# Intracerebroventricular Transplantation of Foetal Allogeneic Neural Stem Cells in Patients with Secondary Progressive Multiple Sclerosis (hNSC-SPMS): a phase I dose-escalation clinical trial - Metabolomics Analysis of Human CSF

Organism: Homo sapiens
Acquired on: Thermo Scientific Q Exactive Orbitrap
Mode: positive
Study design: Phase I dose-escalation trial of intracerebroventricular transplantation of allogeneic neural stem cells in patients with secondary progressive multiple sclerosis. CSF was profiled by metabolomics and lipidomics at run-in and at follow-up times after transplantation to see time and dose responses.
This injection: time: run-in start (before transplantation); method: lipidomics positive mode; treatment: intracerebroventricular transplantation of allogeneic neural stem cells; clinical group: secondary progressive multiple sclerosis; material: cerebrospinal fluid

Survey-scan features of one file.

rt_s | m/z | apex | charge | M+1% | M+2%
88 | 597.1801 | 1.5e5 | 1 | 47 | -
88 | 487.0926 | 1.4e5 | 1 | 33 | 30
88 | 577.0838 | 9.6e4 | - | - | -
88 | 465.1094 | 6.7e4 | - | - | -
88 | 479.3192 | 6.1e4 | - | - | -
88 | 171.1490 | 5.5e4 | - | - | -
88 | 521.1363 | 4.2e4 | - | - | -
88 | 461.2892 | 3.9e4 | - | - | -
88 | 277.1758 | 3.3e4 | - | - | -
88 | 210.1199 | 3.0e4 | - | - | -
89 | 405.1061 | 3.0e5 | - | - | -
89 | 285.2421 | 2.0e5 | - | - | -
89 | 422.1325 | 1.8e5 | - | - | -
89 | 618.1004 | 1.5e5 | - | - | -
89 | 170.1174 | 1.0e5 | - | - | -
89 | 361.1016 | 4.3e4 | - | - | -
89 | 377.1956 | 4.2e4 | - | - | -
89 | 283.2627 | 3.4e4 | - | - | -
89 | 503.1066 | 2.7e4 | - | - | -
90 | 632.1903 | 5.9e4 | - | - | -
90 | 204.0900 | 5.5e4 | - | - | -
90 | 241.2159 | 3.7e4 | - | - | -
92 | 308.1159 | 8.9e4 | - | - | -
92 | 342.0711 | 7.5e4 | - | - | -
92 | 203.0875 | 5.0e4 | - | - | -
93 | 546.1209 | 2.6e5 | - | - | -
93 | 252.1481 | 2.3e5 | - | - | -
93 | 545.1197 | 2.2e5 | - | - | -
93 | 208.0398 | 1.8e5 | - | - | -
93 | 547.1177 | 1.7e5 | - | - | -
93 | 509.0924 | 1.7e5 | - | - | -
93 | 523.0676 | 1.7e5 | - | - | -
93 | 345.1018 | 1.3e5 | - | - | -
93 | 344.0874 | 1.2e5 | - | - | -
93 | 273.0447 | 1.2e5 | - | - | -
93 | 147.0624 | 1.2e5 | - | - | -
93 | 327.0560 | 1.2e5 | - | - | -
93 | 159.0326 | 1.1e5 | - | - | -
93 | 401.1658 | 1.1e5 | - | - | -
93 | 415.0719 | 8.3e4 | - | - | -
94 | 359.0624 | 3.0e5 | - | - | -
94 | 303.0547 | 3.0e5 | - | - | -
94 | 170.0340 | 2.9e5 | - | - | -
94 | 253.0160 | 2.7e5 | - | - | -
94 | 133.0133 | 2.6e5 | - | - | -
94 | 153.0032 | 2.6e5 | - | - | -
94 | 177.1258 | 2.5e5 | - | - | -
94 | 194.0298 | 2.3e5 | - | - | -
94 | 125.1005 | 1.9e5 | - | - | -
94 | 308.0254 | 1.9e5 | - | - | -
94 | 193.0500 | 1.9e5 | - | - | -
94 | 289.0757 | 1.8e5 | - | - | -
94 | 253.9963 | 1.7e5 | - | - | -
94 | 295.1751 | 1.6e5 | - | - | -
94 | 134.6397 | 1.6e5 | - | - | -
94 | 235.1176 | 1.5e5 | - | - | -
94 | 254.0139 | 1.5e5 | - | - | -
94 | 370.8991 | 1.4e5 | - | - | -
94 | 247.0117 | 1.4e5 | - | - | -
94 | 194.0703 | 1.4e5 | - | - | -
94 | 267.9976 | 1.3e5 | - | - | -
94 | 374.0790 | 1.3e5 | - | - | -
94 | 438.6151 | 1.3e5 | - | - | -
94 | 339.2887 | 1.2e5 | - | - | -
94 | 354.2843 | 1.2e5 | - | - | -
94 | 291.0377 | 1.2e5 | - | - | -
94 | 178.4757 | 1.2e5 | - | - | -
94 | 176.9849 | 1.2e5 | - | - | -
94 | 286.0088 | 1.1e5 | - | - | -
94 | 339.0925 | 1.1e5 | - | - | -
94 | 482.4043 | 1.0e5 | - | - | -
94 | 558.1330 | 1.0e5 | - | - | -
94 | 206.0444 | 9.6e4 | - | - | -
94 | 234.0066 | 9.0e4 | - | - | -
94 | 177.1019 | 8.9e4 | - | - | -
94 | 327.1467 | 8.2e4 | - | - | -
94 | 358.0488 | 7.9e4 | - | - | -
94 | 150.7315 | 7.0e4 | - | - | -
94 | 332.1069 | 6.3e4 | - | - | -
94 | 166.0543 | 4.9e4 | - | - | -
94 | 175.7699 | 4.6e4 | - | - | -
95 | 288.0781 | 3.0e5 | - | - | -
95 | 192.9794 | 2.6e5 | - | - | -
95 | 265.0185 | 2.0e5 | - | - | -
95 | 270.0679 | 1.8e5 | - | - | -
95 | 268.0888 | 1.6e5 | - | - | -
95 | 271.0651 | 1.4e5 | - | - | -
95 | 345.0668 | 1.3e5 | - | - | -
95 | 433.0627 | 1.2e5 | 1 | 46 | -
95 | 290.0583 | 1.2e5 | - | - | -
95 | 269.9772 | 1.0e5 | - | - | -
95 | 272.0476 | 9.0e4 | - | - | -
95 | 291.0556 | 8.4e4 | - | - | -
95 | 211.9898 | 7.4e4 | - | - | -
95 | 195.1226 | 7.0e4 | - | - | -
95 | 670.2179 | 6.3e4 | - | - | -
95 | 208.0817 | 6.0e4 | - | - | -
95 | 345.0848 | 4.6e4 | - | - | -
96 | 357.2996 | 2.8e5 | 1 | 26 | -
96 | 357.0497 | 2.5e5 | - | - | -
96 | 382.0435 | 1.2e5 | - | - | -
96 | 296.9437 | 8.5e4 | - | - | -
96 | 198.2043 | 5.5e4 | - | - | -
98 | 373.2942 | 2.5e5 | - | - | -
98 | 435.0543 | 1.8e5 | - | - | -
98 | 361.0071 | 1.6e5 | - | - | -
98 | 473.0810 | 1.6e5 | - | - | -
98 | 533.1387 | 1.5e5 | - | - | -
98 | 401.0750 | 1.4e5 | - | - | -
98 | 448.1846 | 1.3e5 | - | - | -
98 | 238.0781 | 1.2e5 | - | - | -
98 | 466.1042 | 1.2e5 | - | - | -
98 | 239.0759 | 1.1e5 | - | - | -
98 | 397.2924 | 1.1e5 | - | - | -
98 | 411.2502 | 1.1e5 | - | - | -
98 | 218.0698 | 6.9e4 | - | - | -
99 | 332.3308 | 2.1e5 | 1 | 27 | -
99 | 390.3206 | 1.5e5 | - | - | -
99 | 471.0598 | 1.2e5 | - | - | -
99 | 265.2521 | 9.2e4 | - | - | -
99 | 531.2730 | 6.9e4 | - | - | -
99 | 437.2720 | 5.4e4 | - | - | -
99 | 303.0774 | 5.0e4 | - | - | -
100 | 180.9782 | 4.2e4 | - | - | -
100 | 222.0549 | 3.8e4 | - | - | -
101 | 264.1718 | 7.3e4 | - | - | -
101 | 241.0357 | 5.1e4 | - | - | -
101 | 209.0807 | 5.0e4 | - | - | -
101 | 241.2160 | 3.1e4 | - | - | -
103 | 387.3098 | 1.6e5 | - | - | -
103 | 344.9844 | 6.8e4 | - | - | -
103 | 389.0149 | 6.0e4 | - | - | -
103 | 226.1089 | 5.9e4 | - | - | -
103 | 255.2313 | 3.4e4 | - | - | -
104 | 635.1282 | 2.2e5 | 1 | 62 | 34
104 | 595.1358 | 1.6e5 | 1 | 43 | -
104 | 447.0996 | 1.5e5 | - | - | -
104 | 651.1017 | 1.1e5 | - | - | -
104 | 448.0992 | 7.6e4 | - | - | -
104 | 613.1453 | 7.4e4 | - | - | -
104 | 367.0699 | 6.7e4 | - | - | -
104 | 186.9952 | 6.5e4 | - | - | -
104 | 423.2137 | 5.7e4 | - | - | -
104 | 614.1447 | 5.2e4 | - | - | -
104 | 297.2783 | 4.7e4 | - | - | -
104 | 347.1212 | 4.2e4 | - | - | -
104 | 348.9999 | 3.9e4 | - | - | -
104 | 260.0802 | 3.9e4 | - | - | -
104 | 199.0388 | 3.5e4 | - | - | -
105 | 299.2575 | 7.6e4 | - | - | -
105 | 556.1536 | 5.7e4 | - | - | -
105 | 485.2723 | 4.3e4 | - | - | -
105 | 305.1094 | 4.2e4 | - | - | -
105 | 346.1259 | 4.0e4 | - | - | -
106 | 496.3396 | 1.3e5 | - | - | -
106 | 314.3412 | 1.2e5 | - | - | -
106 | 539.1283 | 1.0e5 | - | - | -
106 | 251.1633 | 8.9e4 | - | - | -
106 | 265.1677 | 5.4e4 | - | - | -
108 | 413.2749 | 3.0e5 | - | - | -
108 | 521.1172 | 2.6e5 | - | - | -
108 | 354.3355 | 5.9e4 | - | - | -
108 | 200.9964 | 4.6e4 | - | - | -
108 | 158.0487 | 4.6e4 | - | - | -
108 | 361.1021 | 4.5e4 | - | - | -
109 | 326.3781 | 7.8e4 | - | - | -
109 | 670.2423 | 6.0e4 | - | - | -
109 | 154.0973 | 5.7e4 | - | - | -
110 | 125.1004 | 3.0e5 | - | - | -
110 | 418.1241 | 2.6e5 | - | - | -
110 | 536.1654 | 2.6e5 | - | - | -
110 | 267.9974 | 1.5e5 | - | - | -
110 | 468.3887 | 5.7e4 | - | - | -
111 | 704.2112 | 1.5e5 | - | - | -
111 | 406.1060 | 1.3e5 | - | - | -
111 | 522.3551 | 1.1e5 | - | - | -
111 | 269.9773 | 9.5e4 | - | - | -
111 | 210.0107 | 6.6e4 | - | - | -
111 | 211.1438 | 5.4e4 | - | - | -
111 | 146.1538 | 5.3e4 | - | - | -
113 | 325.2349 | 2.8e5 | - | - | -
113 | 405.1059 | 2.8e5 | - | - | -
113 | 285.2419 | 2.7e5 | - | - | -
113 | 422.1333 | 2.3e5 | - | - | -
113 | 303.2527 | 1.5e5 | - | - | -
113 | 632.1522 | 1.3e5 | - | - | -
113 | 633.1517 | 1.1e5 | - | - | -
113 | 632.1905 | 7.4e4 | - | - | -
114 | 252.0345 | 2.9e5 | - | - | -
114 | 266.0865 | 2.8e5 | - | - | -
114 | 171.0137 | 2.7e5 | - | - | -
114 | 265.0886 | 2.5e5 | - | - | -
114 | 285.0266 | 2.3e5 | - | - | -
114 | 308.0253 | 2.2e5 | - | - | -
114 | 133.0130 | 2.1e5 | - | - | -
114 | 288.0787 | 2.1e5 | - | - | -
114 | 192.9796 | 2.0e5 | - | - | -
114 | 177.1254 | 2.0e5 | - | - | -
114 | 230.9804 | 1.8e5 | - | - | -
114 | 153.0031 | 1.7e5 | - | - | -
114 | 385.2428 | 1.7e5 | - | - | -
114 | 208.0397 | 1.5e5 | - | - | -
114 | 134.6395 | 1.5e5 | - | - | -
114 | 248.9877 | 1.5e5 | - | - | -
114 | 253.9962 | 1.3e5 | - | - | -
114 | 170.0340 | 1.3e5 | - | - | -
114 | 254.0138 | 1.2e5 | - | - | -
114 | 270.0680 | 1.2e5 | - | - | -
114 | 462.8550 | 1.2e5 | - | - | -
114 | 271.0654 | 1.1e5 | - | - | -
114 | 176.9846 | 1.1e5 | - | - | -
114 | 371.9033 | 1.1e5 | - | - | -
114 | 266.0179 | 8.6e4 | - | - | -
114 | 352.3196 | 7.1e4 | - | - | -
114 | 211.9898 | 6.2e4 | - | - | -
115 | 230.0004 | 3.0e5 | - | - | -
115 | 303.0543 | 2.6e5 | - | - | -
115 | 152.0235 | 2.0e5 | - | - | -
115 | 491.1429 | 1.9e5 | - | - | -
115 | 265.0191 | 1.9e5 | - | - | -
115 | 230.9978 | 1.9e5 | - | - | -
115 | 433.0825 | 1.9e5 | - | - | -
115 | 181.0709 | 1.7e5 | - | - | -
115 | 289.0760 | 1.6e5 | - | - | -
115 | 147.0623 | 1.4e5 | - | - | -
115 | 285.1246 | 1.2e5 | - | - | -
115 | 538.1964 | 1.1e5 | - | - | -
115 | 193.0500 | 1.1e5 | - | - | -
115 | 235.1175 | 1.1e5 | - | - | -
115 | 194.0297 | 1.0e5 | - | - | -
115 | 193.0162 | 1.0e5 | - | - | -
115 | 178.4757 | 9.9e4 | - | - | -
115 | 339.0926 | 9.3e4 | - | - | -
115 | 401.1663 | 9.2e4 | - | - | -
115 | 286.0088 | 8.9e4 | - | - | -
115 | 438.6160 | 8.8e4 | - | - | -
115 | 221.0846 | 8.5e4 | - | - | -
115 | 247.0116 | 7.8e4 | - | - | -
115 | 344.0868 | 6.8e4 | - | - | -
115 | 295.1750 | 6.7e4 | - | - | -
115 | 291.0379 | 6.6e4 | - | - | -
116 | 238.0778 | 2.3e5 | - | - | -
116 | 522.2040 | 2.2e5 | - | - | -
116 | 239.0757 | 1.9e5 | - | - | -
116 | 357.0485 | 1.7e5 | - | - | -
116 | 482.4041 | 9.8e4 | - | - | -
116 | 444.3796 | 7.0e4 | - | - | -
116 | 345.1005 | 6.5e4 | - | - | -
116 | 567.1012 | 6.5e4 | - | - | -
117 | 709.1466 | 2.1e5 | - | - | -
117 | 745.2170 | 1.9e5 | - | - | -
117 | 746.2183 | 1.9e5 | - | - | -
117 | 710.1472 | 1.5e5 | 1 | 65 | -
117 | 268.0888 | 1.1e5 | - | - | -
117 | 707.1898 | 9.9e4 | - | - | -
117 | 438.3784 | 7.9e4 | - | - | -
117 | 463.4120 | 6.8e4 | - | - | -
117 | 139.9876 | 4.5e4 | - | - | -
119 | 326.9647 | 2.9e5 | - | - | -
119 | 360.0269 | 2.5e5 | 3 | 37 | -
119 | 523.0689 | 2.3e5 | - | - | -
119 | 382.0435 | 2.2e5 | 1 | 25 | -
119 | 344.9763 | 1.6e5 | - | - | -
119 | 324.9854 | 1.5e5 | - | - | -
119 | 491.1248 | 1.5e5 | - | - | -
119 | 419.0845 | 1.4e5 | - | - | -
119 | 635.1281 | 1.0e5 | - | - | -
119 | 361.0068 | 9.5e4 | - | - | -
119 | 412.0930 | 7.2e4 | - | - | -
119 | 437.2715 | 6.7e4 | - | - | -
120 | 471.0593 | 1.5e5 | - | - | -
120 | 423.2136 | 5.7e4 | - | - | -
121 | 589.3272 | 1.5e5 | - | - | -
121 | 466.1038 | 9.6e4 | - | - | -
121 | 531.2744 | 8.0e4 | - | - | -
121 | 420.3310 | 7.3e4 | - | - | -
121 | 140.9855 | 5.9e4 | - | - | -
121 | 167.1540 | 4.7e4 | - | - | -
124 | 615.1660 | 2.9e5 | - | - | -
124 | 479.3194 | 8.0e4 | - | - | -
124 | 251.2001 | 4.9e4 | - | - | -
125 | 563.0903 | 1.5e5 | - | - | -
125 | 392.1079 | 9.3e4 | - | - | -
125 | 496.4201 | 6.1e4 | - | - | -
126 | 387.3096 | 1.7e5 | - | - | -
126 | 452.3939 | 1.0e5 | - | - | -
126 | 361.1021 | 5.4e4 | - | - | -
127 | 659.2866 | 1.7e5 | - | - | -
127 | 341.3051 | 7.6e4 | - | - | -
127 | 269.2105 | 5.4e4 | - | - | -
128 | 354.3354 | 9.3e4 | - | - | -
128 | 336.3257 | 7.2e4 | - | - | -
128 | 303.0773 | 5.1e4 | - | - | -
130 | 449.3358 | 2.6e5 | - | - | -
130 | 370.8972 | 2.5e5 | - | - | -
130 | 207.0267 | 1.8e5 | - | - | -
130 | 612.2161 | 1.7e5 | - | - | -
130 | 610.2378 | 1.5e5 | - | - | -
130 | 563.1644 | 1.5e5 | - | - | -
130 | 266.9855 | 1.1e5 | - | - | -
130 | 329.0352 | 1.1e5 | - | - | -
130 | 574.1478 | 9.8e4 | - | - | -
130 | 269.9773 | 9.7e4 | - | - | -
130 | 283.0389 | 9.0e4 | - | - | -
130 | 418.2217 | 8.1e4 | - | - | -
130 | 301.0654 | 7.0e4 | - | - | -
130 | 158.9723 | 6.4e4 | - | - | -
130 | 271.0656 | 5.7e4 | - | - | -
130 | 148.0649 | 4.8e4 | - | - | -
131 | 619.1401 | 1.7e5 | - | - | -
131 | 143.0550 | 1.3e5 | - | - | -
131 | 325.0222 | 1.0e5 | - | - | -
131 | 267.9902 | 6.0e4 | - | - | -
132 | 613.1444 | 2.6e5 | - | - | -
132 | 475.0023 | 2.5e5 | - | - | -
132 | 655.1941 | 2.4e5 | 1 | 58 | -
132 | 553.8054 | 1.5e5 | - | - | -
132 | 491.0349 | 1.1e5 | - | - | -
132 | 564.0751 | 1.1e5 | - | - | -
133 | 572.1483 | 1.3e5 | - | - | -
133 | 372.3179 | 5.7e4 | - | - | -
135 | 685.1858 | 2.2e5 | - | - | -
135 | 724.1423 | 2.1e5 | - | - | -
135 | 730.2443 | 1.9e5 | - | - | -
135 | 211.1438 | 4.6e4 | - | - | -
136 | 644.1877 | 1.4e5 | - | - | -
136 | 521.1171 | 8.9e4 | - | - | -
137 | 522.2040 | 2.8e5 | - | - | -
137 | 238.0777 | 2.5e5 | - | - | -
137 | 239.0759 | 2.4e5 | - | - | -
137 | 181.0709 | 2.1e5 | - | - | -
137 | 545.0799 | 2.0e5 | - | - | -
137 | 515.1021 | 1.9e5 | - | - | -
137 | 498.1673 | 1.9e5 | - | - | -
137 | 709.1453 | 1.3e5 | - | - | -
137 | 526.0949 | 1.3e5 | - | - | -
137 | 163.0602 | 1.2e5 | - | - | -
137 | 360.3234 | 1.1e5 | - | - | -
137 | 374.0795 | 1.0e5 | - | - | -
137 | 311.0971 | 1.0e5 | - | - | -
137 | 343.0142 | 8.9e4 | - | - | -
137 | 547.0769 | 8.8e4 | - | - | -
137 | 444.3795 | 7.5e4 | - | - | -
137 | 489.0558 | 7.1e4 | - | - | -
138 | 710.1458 | 9.9e4 | - | - | -
138 | 379.2816 | 5.7e4 | - | - | -
139 | 561.0977 | 2.8e5 | 1 | 53 | -
139 | 948.2350 | 2.5e5 | - | - | -
139 | 947.2350 | 2.3e5 | - | - | -
139 | 357.0497 | 2.3e5 | - | - | -
139 | 344.9763 | 2.1e5 | - | - | -
139 | 526.1389 | 1.3e5 | - | - | -
139 | 433.0834 | 1.3e5 | - | - | -
141 | 326.9641 | 2.9e5 | 1 | 33 | -
141 | 401.0753 | 2.8e5 | 1 | 35 | -
141 | 523.0679 | 2.2e5 | - | - | -
141 | 567.1170 | 2.1e5 | - | - | -
141 | 382.0436 | 2.1e5 | - | - | -
141 | 491.1252 | 1.9e5 | - | - | -
141 | 475.1850 | 1.9e5 | - | - | -
141 | 695.0937 | 1.8e5 | 1 | 57 | -
141 | 627.1611 | 1.7e5 | - | - | -
141 | 433.0470 | 1.6e5 | - | - | -
141 | 228.1956 | 1.4e5 | - | - | -
141 | 419.0849 | 1.2e5 | - | - | -
141 | 415.3409 | 1.1e5 | - | - | -
141 | 361.0066 | 7.4e4 | - | - | -
141 | 341.3051 | 5.9e4 | - | - | -
141 | 332.1191 | 3.7e4 | - | - | -
142 | 628.6383 | 1.7e5 | - | - | -
142 | 627.7653 | 1.5e5 | - | - | -
142 | 392.1087 | 9.9e4 | - | - | -
142 | 686.2370 | 7.0e4 | - | - | -
143 | 684.2553 | 1.0e5 | - | - | -
143 | 408.1165 | 7.8e4 | - | - | -
144 | 284.1241 | 1.2e5 | - | - | -
144 | 173.1284 | 6.4e4 | - | - | -
144 | 287.0966 | 4.9e4 | - | - | -
146 | 203.0766 | 3.9e4 | - | - | -
147 | 310.3102 | 2.1e5 | 1 | 21 | -
147 | 381.2972 | 1.1e5 | - | - | -
148 | 597.1141 | 1.2e5 | 1 | 52 | -
148 | 780.2077 | 1.1e5 | - | - | -
148 | 187.1439 | 4.1e4 | - | - | -
148 | 399.3462 | 3.2e4 | - | - | -
148 | 169.1335 | 2.8e4 | - | - | -
149 | 596.2230 | 2.8e5 | 1 | 53 | 29
149 | 582.2067 | 1.6e5 | 1 | 40 | -
149 | 505.1052 | 1.5e5 | 1 | 34 | -
149 | 589.1212 | 1.5e5 | - | - | -
149 | 655.1676 | 8.8e4 | - | - | -
149 | 619.0967 | 8.3e4 | - | - | -
149 | 389.0152 | 3.5e4 | - | - | -
149 | 438.3790 | 2.8e4 | - | - | -
151 | 579.1049 | 2.8e5 | 1 | 60 | 44
151 | 716.2280 | 2.8e5 | 1 | 61 | 52
151 | 579.1955 | 1.1e5 | 1 | 46 | -
151 | 507.1565 | 1.1e5 | - | - | -
151 | 567.1236 | 8.5e4 | - | - | -
151 | 336.3258 | 6.6e4 | - | - | -
